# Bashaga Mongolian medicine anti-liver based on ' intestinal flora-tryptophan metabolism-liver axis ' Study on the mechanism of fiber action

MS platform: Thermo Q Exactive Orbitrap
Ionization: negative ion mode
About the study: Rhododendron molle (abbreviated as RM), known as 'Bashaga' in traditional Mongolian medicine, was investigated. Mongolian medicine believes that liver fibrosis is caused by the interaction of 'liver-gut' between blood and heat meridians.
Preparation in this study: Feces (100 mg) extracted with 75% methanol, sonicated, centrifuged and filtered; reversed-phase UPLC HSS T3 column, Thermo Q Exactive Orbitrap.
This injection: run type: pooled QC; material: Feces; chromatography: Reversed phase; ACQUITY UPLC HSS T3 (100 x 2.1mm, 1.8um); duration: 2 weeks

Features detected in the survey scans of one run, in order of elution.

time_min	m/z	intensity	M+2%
8.65	128.8769	4.1e4	-
8.65	489.3219	3.8e4	-
8.65	667.4203	3.7e4	-
8.69	545.3328	3.4e5	-
8.69	459.3118	1.9e5	-
8.69	601.4109	1.3e5	-
8.69	561.2807	1.2e5	-
8.69	546.1606	5.8e4	-
8.69	323.2592	5.5e4	-
8.72	295.2278	4.2e5	-
8.72	337.1999	2.8e5	-
8.72	543.3692	2.8e5	-
8.72	568.3618	1.5e5	-
8.72	459.3482	1.5e5	-
8.72	116.9298	8.2e4	-
8.72	507.2342	4.8e4	-
8.72	578.2706	3.9e4	-
8.72	178.8391	3.3e4	-
8.76	250.1447	3.0e5	-
8.76	548.2971	2.3e5	-
8.76	593.2186	9.9e4	-
8.76	489.3586	7.5e4	-
8.76	501.3197	6.6e4	-
8.76	435.3479	6.1e4	-
8.76	593.3686	5.3e4	-
8.76	235.8436	4.4e4	-
8.76	495.2798	3.7e4	-
8.80	100.9323	4.6e5	-
8.80	479.3379	3.1e5	-
8.80	514.0920	3.0e5	-
8.80	453.3011	2.8e5	-
8.80	512.0954	2.8e5	-
8.80	387.2909	1.2e5	-
8.80	557.3151	8.1e4	-
8.80	513.2888	5.4e4	-
8.80	381.3373	5.0e4	-
8.80	465.3046	4.9e4	-
8.83	464.0942	5.9e5	-
8.83	447.1899	4.9e5	39
8.83	580.3335	4.3e5	-
8.83	701.4508	3.6e5	-
8.83	442.1658	2.8e5	-
8.83	461.3274	2.6e5	-
8.83	354.1881	2.1e5	-
8.83	753.3700	2.1e5	-
8.83	491.3378	1.9e5	-
8.83	177.8438	1.6e5	-
8.83	562.1040	1.2e5	-
8.83	179.8410	1.2e5	-
8.83	553.3152	1.2e5	-
8.83	461.1718	9.8e4	-
8.83	571.2886	9.2e4	-
8.83	411.1852	7.9e4	-
8.87	135.8936	6.0e5	35
8.87	435.2338	5.4e5	-
8.87	481.1701	5.4e5	42
8.87	397.1891	4.9e5	-
8.87	297.1530	4.8e5	-
8.87	451.1429	4.5e5	36
8.87	499.1092	4.3e5	-
8.87	389.1554	3.6e5	-
8.87	451.3276	3.6e5	-
8.87	545.1144	3.4e5	36
8.87	444.1813	3.3e5	-
8.87	440.1871	3.3e5	-
8.87	471.3477	3.0e5	-
8.87	415.1793	2.9e5	-
8.87	416.1734	2.9e5	-
8.87	428.1869	2.8e5	-
8.87	433.2960	2.7e5	-
8.87	132.8991	2.5e5	-
8.87	428.1173	2.4e5	-
8.87	422.1289	1.9e5	-
8.87	464.1800	1.8e5	-
8.87	443.3162	1.8e5	-
8.87	150.8886	1.7e5	-
8.87	535.1591	1.7e5	-
8.87	299.1213	1.6e5	-
8.87	126.8798	1.5e5	-
8.87	118.8984	1.5e5	-
8.87	403.1792	1.5e5	-
8.87	391.1539	1.3e5	-
8.87	567.0969	1.0e5	-
8.87	170.8700	9.1e4	-
8.87	128.8768	9.0e4	-
8.87	515.1763	8.4e4	-
8.87	533.3846	8.0e4	-
8.87	535.0853	7.5e4	-
8.87	350.1256	6.9e4	-
8.87	562.4221	6.4e4	-
8.87	142.8747	3.4e4	-
8.90	608.1884	4.2e5	-
8.90	578.2469	2.6e5	-
8.90	412.3435	2.5e5	-
8.90	572.2113	1.7e5	-
8.90	182.9185	1.4e5	-
8.90	213.8826	1.2e5	-
8.90	365.2696	9.6e4	-
8.90	328.0523	8.5e4	-
8.90	234.1578	5.4e4	-
